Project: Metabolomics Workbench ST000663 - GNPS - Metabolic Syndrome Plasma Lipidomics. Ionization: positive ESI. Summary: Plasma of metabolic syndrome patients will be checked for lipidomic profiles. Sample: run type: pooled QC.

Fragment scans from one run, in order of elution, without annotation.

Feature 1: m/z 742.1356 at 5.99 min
{178.1683, 5} | {184.0738, 100} | {185.0764, 14} | {600.5005, 45} | {600.5415, 16} | {601.5107, 5} | {682.4600, 4}

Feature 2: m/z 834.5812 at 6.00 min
{184.0735, 22} | {222.0889, 2} | {341.1265, 1} | {354.1303, 1} | {506.3576, 1} | {565.3726, 4} | {578.3803, 3} | {634.4423, 3} | {649.4663, 4} | {677.4575, 1} | {678.4703, 5} | {688.4869, 2} | {689.4968, 30} | {690.5095, 2} | {718.4954, 1} | {721.4777, 1} | {734.4948, 2} | {788.5771, 3} | {834.5828, 100}

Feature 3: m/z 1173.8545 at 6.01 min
{184.0738, 15} | {502.3356, 5} | {503.3218, 4} | {599.5186, 5} | {729.5684, 9} | {729.5865, 4} | {730.5916, 11} | {745.5484, 5} | {767.5408, 7} | {782.4901, 4} | {782.5656, 100} | {783.0375, 14} | {783.5659, 96} | {784.5729, 6} | {804.5522, 6} | {900.5541, 8}

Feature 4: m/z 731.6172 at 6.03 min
{184.0739, 100} | {185.0767, 32} | {186.0779, 13} | {713.5862, 5}

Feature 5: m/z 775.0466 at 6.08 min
{184.0725, 17} | {431.2511, 1} | {444.2223, 1} | {478.3040, 1} | {502.3261, 4} | {504.3527, 4} | {531.3164, 1} | {550.3173, 2} | {587.4836, 3} | {600.4904, 2} | {613.3669, 2} | {613.4089, 2} | {634.9446, 2} | {684.4574, 2} | {739.5935, 3} | {770.5820, 2} | {775.0474, 100}

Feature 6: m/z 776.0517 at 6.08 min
{184.0727, 9} | {389.7364, 1} | {444.2133, 1} | {478.3262, 2} | {500.3149, 1} | {502.3259, 11} | {503.3215, 2} | {522.5186, 4} | {528.3198, 2} | {611.4391, 1} | {622.9286, 1} | {625.5044, 3} | {684.4244, 1} | {684.4676, 5} | {685.4992, 1} | {717.5546, 1} | {717.5923, 3} | {746.0016, 2} | {746.5059, 7} | {755.8849, 1} | {757.6106, 2} | {776.0580, 100}

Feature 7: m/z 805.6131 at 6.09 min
{146.9815, 2} | {184.0735, 42} | {186.0761, 1} | {369.3487, 3} | {599.4903, 2} | {600.5071, 5} | {603.5273, 2} | {605.5370, 2} | {621.4849, 7} | {622.4849, 36} | {732.5520, 2} | {745.4583, 2} | {746.4772, 25} | {754.5366, 1} | {802.9562, 2} | {805.6147, 100}

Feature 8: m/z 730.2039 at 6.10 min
{125.0008, 4} | {184.0735, 100}

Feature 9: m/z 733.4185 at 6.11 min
{125.0002, 4} | {184.0737, 100} | {185.0771, 12}

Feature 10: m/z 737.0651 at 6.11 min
{124.9988, 2} | {184.0733, 37} | {185.0769, 3} | {186.0776, 3} | {346.0210, 1} | {476.3163, 3} | {504.5191, 3} | {522.5212, 10} | {523.5284, 7} | {528.5093, 4} | {546.5242, 2} | {547.5247, 1} | {553.5222, 2} | {682.4288, 1} | {684.4560, 1} | {707.0254, 4} | {707.5334, 5} | {708.4674, 2} | {709.4689, 2} | {737.0639, 100}

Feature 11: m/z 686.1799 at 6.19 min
{184.0788, 11} | {207.0317, 7} | {209.0153, 3} | {223.0656, 23} | {225.0419, 5} | {265.0235, 5} | {267.0016, 10} | {281.0532, 37} | {297.0836, 11} | {355.0728, 83} | {371.1013, 49} | {373.0656, 12} | {373.0880, 3} | {429.0860, 23} | {445.1185, 3} | {447.0933, 8} | {686.1757, 100}

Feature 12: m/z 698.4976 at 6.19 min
{119.0858, 22} | {547.3997, 5} | {681.4684, 100} | {698.4974, 38}

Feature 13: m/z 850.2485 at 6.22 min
{223.0634, 6} | {266.9994, 6} | {281.0517, 14} | {285.0083, 2} | {297.0821, 6} | {299.0622, 3} | {341.0175, 16} | {355.0701, 66} | {359.0281, 3} | {371.1000, 47} | {415.0363, 3} | {429.0882, 25} | {445.1191, 28} | {503.1064, 8} | {519.1365, 5} | {577.1239, 4} | {815.2087, 21} | {850.2477, 100}

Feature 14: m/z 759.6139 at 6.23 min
{86.0981, 4} | {125.0004, 10} | {184.0730, 100} | {184.8502, 5} | {184.9621, 7} | {185.0754, 37} | {497.3401, 5} | {757.1335, 19}

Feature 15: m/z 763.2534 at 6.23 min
{86.0948, 3} | {87.0994, 4} | {125.0012, 11} | {184.0724, 100} | {185.0765, 48} | {186.0771, 39} | {187.0788, 14} | {478.3283, 5} | {497.3446, 7} | {759.5688, 76} | {761.5813, 7}

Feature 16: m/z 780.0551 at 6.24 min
{184.0728, 63} | {185.0764, 7} | {758.5646, 87} | {759.5681, 100} | {760.5714, 31}

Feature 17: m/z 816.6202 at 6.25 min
{184.0724, 21} | {758.5637, 100}

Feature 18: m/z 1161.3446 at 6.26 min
{184.0735, 9} | {758.5668, 66} | {759.5784, 14} | {760.5546, 3} | {771.5870, 5} | {780.5290, 4} | {780.5617, 7} | {781.5532, 11} | {782.5638, 100} | {784.5558, 3} | {804.5475, 5} | {805.5630, 4} | {1161.3295, 22}

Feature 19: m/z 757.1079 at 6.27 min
{184.0721, 100} | {186.0807, 4} | {575.4858, 7} | {575.5097, 7}

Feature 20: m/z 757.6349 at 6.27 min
{124.9959, 4} | {184.0725, 100} | {756.1077, 6}

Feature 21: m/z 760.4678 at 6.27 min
{124.9997, 5} | {184.0732, 100} | {185.0760, 28} | {186.0775, 9}

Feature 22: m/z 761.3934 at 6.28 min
{125.0003, 5} | {184.0730, 100} | {185.0760, 30} | {186.0774, 17}

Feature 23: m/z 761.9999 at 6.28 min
{124.9992, 4} | {184.0734, 100} | {185.0763, 40} | {186.0774, 30} | {187.0807, 4} | {759.1276, 4}

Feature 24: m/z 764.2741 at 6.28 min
{184.0709, 50} | {185.0773, 19} | {186.0765, 36} | {187.0797, 4} | {188.8754, 9} | {211.9193, 9} | {579.5121, 6} | {579.5341, 78} | {623.4989, 100} | {752.5811, 17} | {762.5875, 9}

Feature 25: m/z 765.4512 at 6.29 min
{184.0710, 6} | {576.5038, 4} | {579.5303, 20} | {580.5320, 88} | {623.5029, 23} | {624.5021, 100} | {754.5718, 13} | {758.5682, 22}

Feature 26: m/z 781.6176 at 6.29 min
{184.0731, 34} | {185.0764, 1} | {576.5073, 2} | {598.4877, 6} | {722.4754, 9} | {758.5654, 7} | {759.5660, 10} | {760.5719, 7} | {761.5768, 3} | {781.6153, 100}

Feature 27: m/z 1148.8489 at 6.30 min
{184.0738, 7} | {721.4773, 4} | {746.5643, 5} | {758.5645, 100} | {759.5704, 23} | {780.5479, 46} | {781.5511, 21} | {782.5607, 4} | {1148.8326, 40}

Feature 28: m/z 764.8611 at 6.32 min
{579.5328, 100} | {623.5004, 46}

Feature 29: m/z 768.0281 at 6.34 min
{184.0733, 34} | {185.0763, 3} | {758.5667, 90} | {759.5698, 100} | {760.5706, 25}

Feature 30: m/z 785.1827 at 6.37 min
{86.0984, 3} | {125.0006, 6} | {184.0736, 100} | {782.0650, 4}

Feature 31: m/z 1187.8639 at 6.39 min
{184.0733, 9} | {504.3337, 2} | {623.4971, 3} | {746.5605, 4} | {747.4910, 4} | {747.5692, 7} | {748.4906, 3} | {748.5668, 2} | {758.5690, 7} | {759.5752, 3} | {780.5285, 2} | {784.5820, 62} | {785.5850, 36} | {786.5919, 6} | {806.5638, 67} | {807.5641, 28} | {808.5829, 16} | {809.5831, 8} | {1046.7183, 2} | {1187.8566, 100}

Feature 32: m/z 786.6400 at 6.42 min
{125.0004, 4} | {184.0738, 100} | {185.0767, 43} | {186.0780, 18} | {784.0604, 9}

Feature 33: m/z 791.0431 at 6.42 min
{124.9985, 4} | {184.0737, 100} | {185.0755, 4} | {478.3360, 4} | {502.3286, 12} | {504.3433, 10} | {575.4958, 4} | {601.5152, 10} | {605.5482, 11} | {649.5145, 16} | {786.5714, 3} | {786.5930, 4} | {791.0504, 57}

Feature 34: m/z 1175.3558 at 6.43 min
{184.0735, 11} | {746.5654, 25} | {747.5680, 18} | {748.5687, 5} | {758.5698, 17} | {759.5655, 6} | {773.5910, 4} | {780.5620, 3} | {781.5532, 6} | {782.5672, 6} | {784.5819, 100} | {785.5866, 60} | {786.5882, 14} | {806.5539, 8} | {807.5650, 10} | {808.5843, 10} | {1175.3491, 46}

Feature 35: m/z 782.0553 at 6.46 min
{184.0736, 100} | {185.0759, 9} | {598.4640, 4} | {598.4855, 4} | {598.5098, 3} | {722.4836, 20} | {731.6155, 5} | {756.5635, 3} | {758.5573, 17} | {758.5895, 6} | {759.5692, 45} | {760.5753, 32} | {761.5628, 14} | {761.5893, 3} | {762.5813, 15} | {772.5681, 3} | {773.6036, 6}

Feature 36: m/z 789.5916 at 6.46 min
{184.0736, 15} | {185.0764, 4} | {186.0770, 2} | {589.5561, 1} | {604.5281, 2} | {611.5065, 1} | {730.4603, 1} | {730.4890, 4} | {731.5690, 1} | {731.6071, 11} | {758.5455, 2} | {758.5858, 1} | {768.5357, 1} | {772.5605, 1} | {772.5964, 2} | {784.5629, 1} | {784.5920, 3} | {785.5909, 2} | {786.5847, 2} | {786.6285, 1} | {787.0429, 2} | {789.5994, 100}

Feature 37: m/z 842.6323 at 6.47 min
{184.0732, 12} | {784.5833, 100} | {842.6326, 18}

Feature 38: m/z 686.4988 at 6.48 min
{252.2734, 5} | {265.2614, 10} | {337.2734, 100} | {350.2455, 36} | {350.2701, 3} | {355.0688, 11} | {371.0986, 6} | {431.0868, 5} | {441.3251, 3} | {460.2793, 14} | {505.0817, 3} | {523.4722, 14} | {523.5132, 3} | {545.4828, 13} | {545.5012, 19} | {668.4994, 6}

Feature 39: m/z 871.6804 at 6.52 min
{184.0728, 12} | {784.5862, 100} | {813.6022, 4} | {871.6873, 4}

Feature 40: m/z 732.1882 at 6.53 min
{125.0003, 4} | {184.0735, 100} | {713.5933, 3}

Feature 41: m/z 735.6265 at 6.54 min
{125.0000, 4} | {184.0736, 100} | {185.0766, 29} | {733.2096, 6}

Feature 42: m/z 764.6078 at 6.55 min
{184.0727, 20} | {579.5315, 100} | {581.4913, 4} | {601.5240, 6} | {623.4969, 5} | {705.4823, 35} | {734.5677, 11} | {743.5814, 3} | {744.5784, 3} | {756.5492, 12}

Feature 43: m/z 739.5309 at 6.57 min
{125.0038, 7} | {184.0724, 77} | {185.0783, 38} | {186.0789, 37} | {187.0806, 18} | {188.0830, 4} | {203.1786, 4} | {597.5140, 8} | {598.5272, 100} | {734.5659, 8} | {735.5780, 5}

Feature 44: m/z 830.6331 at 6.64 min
{184.0724, 20} | {743.5832, 4} | {772.5823, 100} | {830.6343, 24}

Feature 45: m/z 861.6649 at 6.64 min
{184.0734, 40} | {760.5836, 100} | {774.5928, 4} | {817.5418, 5} | {826.2401, 7} | {826.2711, 3}

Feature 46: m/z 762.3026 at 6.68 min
{124.9997, 5} | {184.0732, 100} | {185.0759, 20}

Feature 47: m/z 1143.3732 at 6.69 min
{184.0729, 18} | {730.5735, 3} | {731.5558, 3} | {731.5871, 3} | {731.6084, 4} | {734.5550, 3} | {744.5869, 23} | {745.5951, 12} | {757.6204, 5} | {758.5620, 3} | {760.5793, 100} | {761.5834, 45} | {762.5881, 22} | {763.5922, 16} | {764.5844, 6} | {766.5577, 10} | {766.5803, 9} | {782.5710, 20} | {783.5865, 6} | {1143.3595, 30}

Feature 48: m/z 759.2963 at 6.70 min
{124.9995, 4} | {184.0729, 100} | {185.0760, 11}

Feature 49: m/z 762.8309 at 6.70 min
{125.0003, 6} | {184.0733, 100} | {185.0763, 56} | {186.0780, 29} | {760.1407, 13}

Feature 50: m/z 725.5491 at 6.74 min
{203.1785, 6} | {204.1825, 3} | {266.2841, 5} | {267.2867, 4} | {269.2248, 4} | {270.2288, 3} | {279.2682, 6} | {280.2715, 4} | {361.2731, 88} | {362.2764, 100} | {364.2596, 58} | {365.2638, 45} | {439.3019, 3} | {484.2812, 7} | {485.2829, 10} | {583.5055, 8} | {584.5090, 59} | {707.5109, 8} | {723.1979, 3}

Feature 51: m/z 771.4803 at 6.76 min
{124.9998, 3} | {184.0727, 100} | {185.0760, 10} | {760.5789, 7} | {761.5820, 11} | {762.5834, 16} | {763.5904, 10} | {764.5898, 4}

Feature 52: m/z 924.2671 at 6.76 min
{221.0833, 3} | {223.0623, 5} | {266.9978, 6} | {281.0502, 13} | {285.0084, 2} | {297.0809, 5} | {299.0602, 3} | {341.0169, 19} | {355.0691, 60} | {359.0273, 4} | {371.1002, 58} | {415.0353, 3} | {429.0869, 50} | {445.1179, 36} | {503.1045, 8} | {519.1362, 7} | {577.1240, 2} | {651.1412, 3} | {889.2266, 27} | {924.2629, 100}

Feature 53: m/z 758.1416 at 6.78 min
{124.9998, 3} | {184.0728, 100} | {185.0768, 3}

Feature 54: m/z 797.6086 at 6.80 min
{184.0729, 20} | {185.0751, 4} | {186.0765, 2} | {502.3241, 1} | {504.3450, 2} | {526.3260, 1} | {603.5126, 1} | {603.5455, 2} | {625.5207, 3} | {749.5217, 2} | {773.5258, 1} | {782.5618, 2} | {783.5445, 1} | {783.5833, 2} | {784.5740, 1} | {786.5999, 16} | {787.5918, 4} | {787.6195, 3} | {788.5938, 5} | {789.6100, 8} | {790.6134, 2} | {797.6094, 100}

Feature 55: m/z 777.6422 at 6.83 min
{184.0723, 38} | {293.2989, 1} | {387.2869, 20} | {388.2880, 27} | {389.3034, 5} | {390.2788, 10} | {390.3044, 4} | {391.2738, 12} | {510.2865, 1} | {511.2978, 2} | {512.2962, 2} | {618.5238, 2} | {636.5431, 21} | {636.5757, 1} | {749.5667, 2} | {749.5937, 2} | {750.5956, 2} | {750.6381, 2} | {759.5384, 2} | {767.5935, 1} | {777.6429, 100}

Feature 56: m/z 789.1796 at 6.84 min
{124.9999, 4} | {184.0731, 100} | {185.0759, 31} | {186.0773, 12} | {786.0692, 4}

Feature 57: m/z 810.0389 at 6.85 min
{184.0728, 100} | {791.6340, 3}

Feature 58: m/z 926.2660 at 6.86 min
{223.0657, 2} | {281.0486, 3} | {282.0520, 2} | {298.0865, 2} | {341.0193, 5} | {342.0178, 2} | {343.0103, 4} | {355.0680, 15} | {356.0680, 10} | {357.0639, 13} | {371.1018, 14} | {372.0970, 6} | {373.0971, 9} | {429.0862, 9} | {430.0907, 5} | {431.0840, 8} | {445.1176, 8} | {446.1165, 4} | {447.1128, 7} | {505.1045, 3} | {891.2174, 10} | {926.2628, 100}

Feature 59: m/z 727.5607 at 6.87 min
{292.2948, 4} | {306.2903, 3} | {337.2724, 100} | {338.2759, 81} | {339.2924, 5} | {340.2918, 7} | {389.2696, 5} | {390.2762, 49} | {391.2792, 44} | {460.2803, 9} | {461.2886, 6} | {585.5242, 6} | {586.5254, 69}

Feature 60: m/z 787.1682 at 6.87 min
{86.0988, 6} | {125.0008, 13} | {184.0738, 100} | {184.9628, 6} | {185.0737, 3} | {524.3696, 5} | {784.0757, 9}

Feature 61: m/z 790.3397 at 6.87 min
{86.0977, 3} | {125.0005, 6} | {184.0736, 100} | {185.0766, 34} | {186.0779, 24} | {187.0791, 5} | {786.6016, 15} | {787.6182, 3}

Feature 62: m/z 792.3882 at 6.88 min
{184.0737, 39} | {185.0807, 4} | {186.0791, 22} | {651.5337, 100} | {780.5901, 25} | {786.6061, 54}

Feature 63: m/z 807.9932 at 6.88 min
{184.0731, 42} | {185.0766, 4} | {786.5972, 95} | {787.6011, 100} | {788.6070, 3}
